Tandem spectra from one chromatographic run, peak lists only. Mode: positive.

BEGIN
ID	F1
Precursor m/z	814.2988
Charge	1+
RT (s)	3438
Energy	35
mass;Height
507.388;4
592.321;12
610.281;5
667.386;83
685.481;46
796.307;100
END

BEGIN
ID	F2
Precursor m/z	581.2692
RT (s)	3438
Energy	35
mass;Height
409.189;47
427.294;100
545.310;13
562.409;33
563.382;78
END

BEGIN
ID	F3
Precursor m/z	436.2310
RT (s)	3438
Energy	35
mass;Height
231.099;4
308.244;12
335.220;5
353.163;63
362.834;36
371.798;25
398.686;13
407.319;15
417.311;100
418.307;50
420.411;43
427.049;5
427.672;5
END

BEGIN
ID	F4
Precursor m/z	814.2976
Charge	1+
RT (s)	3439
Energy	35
mass;Height
592.256;12
610.132;6
667.401;73
685.304;37
796.342;100
END

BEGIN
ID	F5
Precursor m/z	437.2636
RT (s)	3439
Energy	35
mass;Height
308.215;5
362.969;5
363.787;6
371.864;4
418.355;8
420.379;100
END

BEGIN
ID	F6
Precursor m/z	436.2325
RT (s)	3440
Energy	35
mass;Height
231.154;4
308.150;10
335.256;4
353.117;55
362.876;35
371.703;18
372.329;7
398.849;8
407.154;17
417.316;100
418.333;48
420.415;47
427.324;10
END

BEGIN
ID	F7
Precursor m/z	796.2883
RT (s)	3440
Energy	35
mass;Height
299.936;7
375.180;17
474.935;7
564.417;5
574.220;9
592.330;16
631.296;5
649.290;38
667.336;100
703.240;11
721.415;17
752.577;9
777.589;9
778.331;25
END

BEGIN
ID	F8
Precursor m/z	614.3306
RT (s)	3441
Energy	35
mass;Height
325.328;8
404.371;14
435.360;20
449.342;24
467.404;62
468.387;10
485.044;16
521.294;9
539.439;21
564.090;33
569.422;14
578.463;10
582.363;11
592.478;8
595.808;53
596.499;100
597.424;15
605.076;8
END

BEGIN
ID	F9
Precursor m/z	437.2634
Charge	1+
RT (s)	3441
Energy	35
mass;Height
353.075;6
362.852;6
363.791;5
371.859;4
418.283;7
420.292;100
428.034;5
END

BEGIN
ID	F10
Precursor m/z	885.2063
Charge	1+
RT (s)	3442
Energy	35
mass;Height
271.094;77
303.241;7
323.125;17
331.146;9
433.209;8
464.257;7
475.119;6
501.041;6
519.255;100
570.983;6
637.045;9
703.176;17
737.154;9
738.417;7
755.354;11
756.448;15
866.448;14
867.340;23
END

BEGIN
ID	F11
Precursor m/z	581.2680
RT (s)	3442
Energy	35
mass;Height
409.298;50
427.250;100
562.480;22
563.381;39
END

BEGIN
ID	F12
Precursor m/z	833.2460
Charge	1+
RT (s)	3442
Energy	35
mass;Height
271.169;77
272.102;40
273.158;6
433.215;9
434.267;6
519.188;67
520.196;100
521.255;15
816.317;4
END

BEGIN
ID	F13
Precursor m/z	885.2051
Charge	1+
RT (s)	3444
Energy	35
mass;Height
271.137;63
303.199;7
323.142;9
349.076;7
433.125;7
519.256;100
637.185;7
703.122;12
756.414;5
799.071;5
867.358;5
END

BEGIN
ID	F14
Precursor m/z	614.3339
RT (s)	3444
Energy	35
mass;Height
435.274;28
453.176;8
467.276;56
484.358;8
485.321;35
535.296;6
539.407;24
548.883;16
552.292;7
564.373;53
568.522;8
577.346;8
578.373;7
581.285;24
582.352;28
595.759;100
596.518;94
604.891;11
END

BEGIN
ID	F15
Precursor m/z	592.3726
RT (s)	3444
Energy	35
mass;Height
177.003;47
245.909;8
274.345;6
284.254;5
302.231;62
303.340;6
310.380;20
328.257;51
398.421;6
400.421;13
416.399;8
481.441;6
574.479;100
END

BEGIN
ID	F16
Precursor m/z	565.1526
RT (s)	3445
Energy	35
mass;Height
271.068;100
417.305;5
433.209;47
435.270;10
436.332;5
504.366;14
546.304;7
547.362;9
END

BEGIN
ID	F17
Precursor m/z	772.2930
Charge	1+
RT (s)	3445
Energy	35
mass;Height
589.362;6
593.354;11
607.383;18
611.344;10
625.267;51
636.324;14
643.416;18
679.405;5
697.458;11
718.210;6
722.344;28
736.388;11
740.311;94
753.747;19
754.464;100
END

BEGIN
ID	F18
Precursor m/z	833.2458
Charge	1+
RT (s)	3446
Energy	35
mass;Height
271.170;75
433.044;10
519.180;100
585.438;5
END

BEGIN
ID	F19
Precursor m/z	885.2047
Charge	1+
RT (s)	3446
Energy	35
mass;Height
271.152;56
303.209;10
323.118;8
349.140;6
367.020;5
433.177;7
519.149;100
615.172;6
637.109;5
703.234;12
867.245;6
END

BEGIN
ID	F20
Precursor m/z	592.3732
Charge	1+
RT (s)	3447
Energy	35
mass;Height
177.074;48
245.873;8
274.229;5
277.209;7
284.286;7
302.244;56
303.173;9
310.278;20
328.299;63
347.259;5
400.438;15
416.426;7
574.493;100
END

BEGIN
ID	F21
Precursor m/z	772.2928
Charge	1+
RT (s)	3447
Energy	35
mass;Height
593.451;13
607.426;8
611.445;11
625.332;48
636.363;13
643.281;18
697.399;10
718.293;9
722.394;40
736.304;7
740.307;98
754.304;100
END

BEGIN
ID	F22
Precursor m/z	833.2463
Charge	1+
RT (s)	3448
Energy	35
mass;Height
271.078;79
433.228;9
519.196;100
585.284;8
END

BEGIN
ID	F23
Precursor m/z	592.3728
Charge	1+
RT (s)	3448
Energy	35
mass;Height
177.051;55
245.813;8
274.240;5
277.198;6
284.252;6
302.234;66
303.193;8
310.246;22
328.288;54
329.276;4
347.295;8
398.398;6
400.395;13
416.487;11
481.496;5
574.489;100
END

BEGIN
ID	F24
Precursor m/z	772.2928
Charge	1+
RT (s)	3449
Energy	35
mass;Height
271.104;20
593.318;16
594.300;10
607.335;14
608.369;13
611.320;15
612.213;15
625.245;62
626.349;54
643.264;24
644.389;36
697.399;10
722.353;29
723.412;49
740.329;87
741.338;100
754.281;96
755.413;85
END

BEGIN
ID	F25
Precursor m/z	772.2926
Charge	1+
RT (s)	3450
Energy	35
mass;Height
593.396;7
607.420;4
611.413;7
625.394;33
636.296;5
643.284;10
697.327;4
722.400;28
736.386;6
740.321;100
754.239;80
END

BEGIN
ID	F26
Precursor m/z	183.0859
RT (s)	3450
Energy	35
mass;Height
128.995;11
146.998;63
164.953;100
END

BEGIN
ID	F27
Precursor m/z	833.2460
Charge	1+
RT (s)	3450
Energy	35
mass;Height
271.100;70
433.291;5
519.152;100
585.350;8
END

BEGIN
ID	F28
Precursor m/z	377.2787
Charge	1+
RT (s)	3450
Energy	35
mass;Height
305.287;100
342.298;5
359.351;23
360.322;6
END

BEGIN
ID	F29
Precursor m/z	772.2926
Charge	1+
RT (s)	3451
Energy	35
mass;Height
271.232;9
593.410;14
594.441;15
607.951;12
611.258;14
625.311;51
626.380;27
643.374;24
644.429;26
697.446;12
722.399;30
723.384;29
736.300;10
737.213;9
740.358;87
741.418;100
754.325;81
755.403;82
END

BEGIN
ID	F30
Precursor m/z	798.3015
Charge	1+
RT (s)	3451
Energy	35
mass;Height
274.064;8
275.142;8
343.177;8
377.193;32
436.026;5
453.300;13
488.231;19
506.253;27
547.323;5
548.396;5
576.315;18
623.425;10
633.389;8
651.335;87
668.801;10
669.416;16
723.129;5
780.381;100
END

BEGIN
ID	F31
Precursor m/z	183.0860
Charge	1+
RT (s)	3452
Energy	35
mass;Height
68.970;4
129.068;13
146.994;66
164.979;100
END

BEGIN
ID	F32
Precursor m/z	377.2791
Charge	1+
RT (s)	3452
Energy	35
mass;Height
305.274;100
342.347;5
359.330;22
360.377;7
END

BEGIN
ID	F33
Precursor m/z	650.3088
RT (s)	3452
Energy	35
mass;Height
318.133;7
456.234;8
473.719;7
502.454;9
503.561;11
512.743;4
519.241;13
520.404;31
521.352;18
574.352;14
575.521;8
604.384;5
631.389;18
632.456;100
633.468;4
END

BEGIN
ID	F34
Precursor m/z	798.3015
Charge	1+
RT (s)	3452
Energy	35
mass;Height
343.218;7
377.186;13
378.177;7
454.297;9
488.198;7
489.238;9
506.227;9
507.260;10
577.303;13
624.364;8
634.368;6
651.477;19
652.359;75
653.373;21
669.449;7
670.336;25
781.406;100
782.482;28
END

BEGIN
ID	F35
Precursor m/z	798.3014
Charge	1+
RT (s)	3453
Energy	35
mass;Height
275.153;9
343.162;7
377.275;15
453.286;14
488.216;8
506.260;11
548.369;4
576.324;20
623.402;11
633.345;9
651.340;100
669.214;23
780.377;96
END

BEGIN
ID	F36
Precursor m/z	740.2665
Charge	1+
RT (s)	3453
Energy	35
mass;Height
433.392;6
570.276;6
575.431;8
593.316;49
611.275;32
665.321;12
722.325;100
END

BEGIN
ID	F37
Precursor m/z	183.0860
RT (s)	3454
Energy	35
mass;Height
68.968;4
128.952;11
146.963;63
164.966;100
END

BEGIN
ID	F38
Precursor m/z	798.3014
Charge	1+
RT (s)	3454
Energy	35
mass;Height
275.188;6
343.158;7
377.207;8
453.308;7
454.312;9
506.166;5
507.270;5
549.414;5
577.291;15
624.331;8
634.381;7
651.472;18
652.361;76
653.385;23
670.280;19
671.329;5
781.379;100
782.407;28
END

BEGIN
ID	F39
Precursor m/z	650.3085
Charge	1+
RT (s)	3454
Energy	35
mass;Height
356.800;8
373.348;9
374.312;13
443.881;8
473.146;7
491.329;6
501.788;6
502.483;14
503.337;8
519.283;15
520.255;100
521.296;45
574.357;35
575.380;16
588.075;8
613.762;9
631.382;36
632.413;89
END

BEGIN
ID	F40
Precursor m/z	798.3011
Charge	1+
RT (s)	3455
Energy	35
mass;Height
275.199;11
343.230;8
377.174;6
436.221;4
453.315;16
488.287;4
506.219;5
547.350;7
548.448;4
576.278;22
623.540;9
633.359;8
651.332;100
669.224;22
780.383;95
END

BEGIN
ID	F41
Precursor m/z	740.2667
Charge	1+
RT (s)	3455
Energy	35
mass;Height
433.327;7
570.350;4
575.321;9
593.382;48
611.278;28
647.350;4
665.398;13
722.293;100
END

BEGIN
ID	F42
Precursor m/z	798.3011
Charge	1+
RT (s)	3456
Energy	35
mass;Height
275.225;6
343.216;7
377.214;4
453.296;6
454.323;9
548.316;5
549.300;5
576.479;6
577.370;14
624.387;9
634.382;9
651.553;23
652.375;81
653.360;15
669.464;5
670.312;17
781.396;100
782.401;18
END

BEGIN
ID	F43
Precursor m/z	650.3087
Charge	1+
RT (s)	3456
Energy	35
mass;Height
274.232;5
374.331;4
375.322;7
388.045;6
417.187;5
445.281;10
502.316;17
503.300;6
519.217;24
520.317;100
521.320;25
574.383;33
575.500;15
576.609;5
603.002;4
631.541;24
632.331;62
640.706;4
END

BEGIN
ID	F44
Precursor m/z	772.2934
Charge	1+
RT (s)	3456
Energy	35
mass;Height
575.387;5
593.370;23
594.459;24
611.428;8
612.427;10
625.387;73
626.461;59
643.547;15
644.412;15
697.440;10
698.338;8
722.409;22
723.422;36
737.425;7
740.465;49
741.369;69
754.337;85
755.336;100
END

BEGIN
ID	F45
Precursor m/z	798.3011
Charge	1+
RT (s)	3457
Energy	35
mass;Height
275.211;9
343.178;10
377.178;5
453.293;15
547.335;4
548.349;5
576.320;19
623.393;10
633.372;10
651.348;100
652.322;18
669.253;21
780.372;95
781.442;21
END

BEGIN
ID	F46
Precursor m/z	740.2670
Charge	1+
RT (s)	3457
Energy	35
mass;Height
433.231;6
570.284;5
575.381;10
593.353;53
611.283;28
665.397;13
722.327;100
END

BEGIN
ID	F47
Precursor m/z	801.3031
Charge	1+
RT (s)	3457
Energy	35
mass;Height
275.260;5
343.261;5
455.306;10
549.271;4
577.568;5
578.352;15
625.400;9
635.400;7
651.317;5
652.500;15
653.428;85
654.422;10
671.369;19
782.391;100
783.486;16
END

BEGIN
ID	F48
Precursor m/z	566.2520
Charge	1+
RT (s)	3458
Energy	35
mass;Height
271.127;5
388.367;4
419.238;6
420.308;4
437.382;4
504.301;13
548.335;100
END

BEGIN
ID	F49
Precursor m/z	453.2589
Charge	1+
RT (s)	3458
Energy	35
mass;Height
289.246;7
418.284;13
435.270;100
436.302;8
END

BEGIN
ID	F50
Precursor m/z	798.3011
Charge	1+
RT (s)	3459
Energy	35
mass;Height
275.178;10
343.222;11
453.261;17
547.350;4
548.360;7
576.374;18
577.368;8
623.419;11
624.410;4
633.394;9
634.415;6
651.350;100
652.360;35
669.257;19
670.293;6
780.412;89
781.422;43
END

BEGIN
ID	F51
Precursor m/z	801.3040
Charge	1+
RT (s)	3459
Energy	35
mass;Height
275.186;5
343.211;5
454.417;5
455.313;9
577.545;4
578.361;14
625.377;10
635.392;9
652.577;19
653.382;85
670.574;4
671.319;17
782.386;100
783.441;6
END

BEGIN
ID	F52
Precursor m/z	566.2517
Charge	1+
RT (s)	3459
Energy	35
mass;Height
271.130;5
419.307;4
437.365;5
504.376;11
548.377;100
END

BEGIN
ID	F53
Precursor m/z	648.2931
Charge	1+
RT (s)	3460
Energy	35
mass;Height
291.121;5
317.153;5
373.239;13
375.280;5
501.396;16
519.279;100
548.438;6
573.450;35
630.466;17
END

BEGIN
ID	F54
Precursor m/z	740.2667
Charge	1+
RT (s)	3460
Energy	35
mass;Height
433.272;5
434.404;7
571.275;4
576.352;6
593.316;13
594.381;56
595.410;22
611.561;10
612.377;33
613.358;13
666.429;12
667.406;6
723.309;100
724.398;44
END

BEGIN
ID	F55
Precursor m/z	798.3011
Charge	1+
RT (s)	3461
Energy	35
mass;Height
275.219;11
343.222;9
377.146;5
436.222;4
453.256;16
547.304;4
548.376;6
576.321;18
577.406;5
623.402;11
633.384;9
651.357;100
652.424;25
669.259;21
670.343;5
780.381;87
781.401;27
END

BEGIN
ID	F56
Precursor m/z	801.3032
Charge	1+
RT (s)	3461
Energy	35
mass;Height
275.206;4
343.165;6
455.297;11
549.346;4
578.317;15
625.371;10
635.375;8
651.565;7
652.639;19
653.365;87
654.356;8
670.550;4
671.305;17
782.368;100
783.469;14
END

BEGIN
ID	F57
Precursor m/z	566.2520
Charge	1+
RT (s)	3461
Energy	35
mass;Height
419.309;6
437.325;4
473.358;4
491.280;4
504.444;13
548.363;100
END

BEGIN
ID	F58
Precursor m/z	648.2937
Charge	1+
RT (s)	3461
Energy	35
mass;Height
317.150;7
373.289;11
444.187;7
501.385;14
519.271;100
573.404;38
629.689;5
630.429;9
END

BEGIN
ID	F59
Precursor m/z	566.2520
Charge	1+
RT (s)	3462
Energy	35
mass;Height
260.261;5
367.308;5
388.358;5
419.298;6
420.307;9
437.291;7
491.290;6
504.355;12
505.410;5
548.393;100
549.354;50
END

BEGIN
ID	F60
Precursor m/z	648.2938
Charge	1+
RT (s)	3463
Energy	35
mass;Height
291.260;4
317.166;5
373.187;13
399.304;4
444.293;6
501.451;15
519.350;100
548.419;5
573.437;31
630.367;12
END

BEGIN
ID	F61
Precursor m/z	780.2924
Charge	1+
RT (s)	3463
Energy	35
mass;Height
275.323;7
453.339;24
472.282;6
576.367;10
582.361;9
633.500;16
651.476;100
705.481;5
736.613;13
762.418;11
END

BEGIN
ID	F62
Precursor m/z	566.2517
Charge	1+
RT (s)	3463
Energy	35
mass;Height
260.201;5
367.274;5
388.229;6
419.301;5
420.299;9
437.289;8
491.299;5
492.499;4
504.304;13
505.354;6
548.363;100
549.411;61
END

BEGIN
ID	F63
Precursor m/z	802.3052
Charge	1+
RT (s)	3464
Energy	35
mass;Height
276.223;4
343.174;7
455.222;6
456.308;9
578.264;5
579.234;12
580.459;4
625.522;5
626.367;9
636.432;5
652.502;9
653.566;26
654.398;77
655.392;18
672.240;15
673.358;4
783.384;100
784.481;30
END

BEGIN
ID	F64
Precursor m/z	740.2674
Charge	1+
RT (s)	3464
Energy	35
mass;Height
576.381;6
593.331;16
594.371;78
595.418;16
611.235;5
612.327;29
613.409;6
666.273;14
723.306;100
724.336;25
END

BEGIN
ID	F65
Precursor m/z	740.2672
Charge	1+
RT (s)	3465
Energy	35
mass;Height
434.360;4
576.288;5
593.323;14
594.370;75
595.341;36
611.430;6
612.349;30
613.386;10
666.415;11
667.448;6
723.322;100
724.312;40
END

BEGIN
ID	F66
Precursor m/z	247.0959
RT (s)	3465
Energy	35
mass;Height
174.993;31
229.099;100
END

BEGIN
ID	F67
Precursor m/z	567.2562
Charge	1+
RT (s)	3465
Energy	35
mass;Height
259.290;4
260.288;5
339.339;5
367.312;7
388.279;6
401.373;5
419.284;7
420.276;10
437.253;8
473.400;4
491.309;5
493.393;5
504.343;14
505.449;10
548.344;100
549.371;78
END

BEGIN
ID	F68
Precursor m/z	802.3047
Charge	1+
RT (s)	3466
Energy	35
mass;Height
343.276;8
455.204;6
456.234;10
550.338;5
578.376;7
579.341;18
580.390;5
625.370;7
626.441;7
636.393;8
652.249;6
653.473;30
654.411;76
655.424;31
671.144;7
672.259;20
783.330;100
784.404;38
END

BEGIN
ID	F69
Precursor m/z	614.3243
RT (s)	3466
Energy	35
mass;Height
308.306;11
334.223;6
404.355;7
418.779;9
466.703;6
467.439;25
485.348;24
488.180;6
508.798;6
539.282;16
540.501;7
550.531;6
564.363;32
577.292;15
578.369;6
582.328;33
595.564;46
596.426;100
END

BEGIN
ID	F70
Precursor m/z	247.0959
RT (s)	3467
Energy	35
mass;Height
175.012;34
229.080;100
END

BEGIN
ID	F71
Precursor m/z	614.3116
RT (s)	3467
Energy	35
mass;Height
318.291;8
325.135;6
404.397;8
434.670;7
435.435;6
449.297;6
453.040;8
467.237;39
476.493;6
485.331;28
507.375;6
539.320;12
564.261;29
581.605;6
582.342;20
595.658;54
596.414;100
597.708;8
END

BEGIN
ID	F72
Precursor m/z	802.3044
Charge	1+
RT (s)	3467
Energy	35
mass;Height
455.363;6
456.258;7
578.260;6
579.324;14
580.226;9
626.453;15
636.402;8
637.490;7
652.353;9
653.499;35
654.392;72
655.385;38
671.432;11
672.313;16
673.245;8
739.386;7
783.349;100
784.386;56
END

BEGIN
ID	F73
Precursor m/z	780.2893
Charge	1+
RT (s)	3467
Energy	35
mass;Height
275.135;10
453.310;23
472.462;5
507.299;4
576.419;9
582.325;11
633.363;14
650.836;15
651.450;100
705.366;7
736.424;11
762.385;9
END

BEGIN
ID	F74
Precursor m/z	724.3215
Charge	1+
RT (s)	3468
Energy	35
mass;Height
339.286;7
340.342;17
417.377;100
489.552;8
542.104;7
594.642;17
595.456;15
604.254;19
605.938;9
616.050;14
633.987;7
672.187;7
679.446;47
680.482;59
688.701;8
692.697;8
705.620;20
706.428;42
END

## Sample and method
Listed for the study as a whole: Petroselinum crispum, blank sample
MS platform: LTQ-FT (Thermo Fisher Scientific)
Sample: tissue: root; organism: Petroselinum crispum; cultivar: Paramount
Data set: LC-MS analysis of parsley
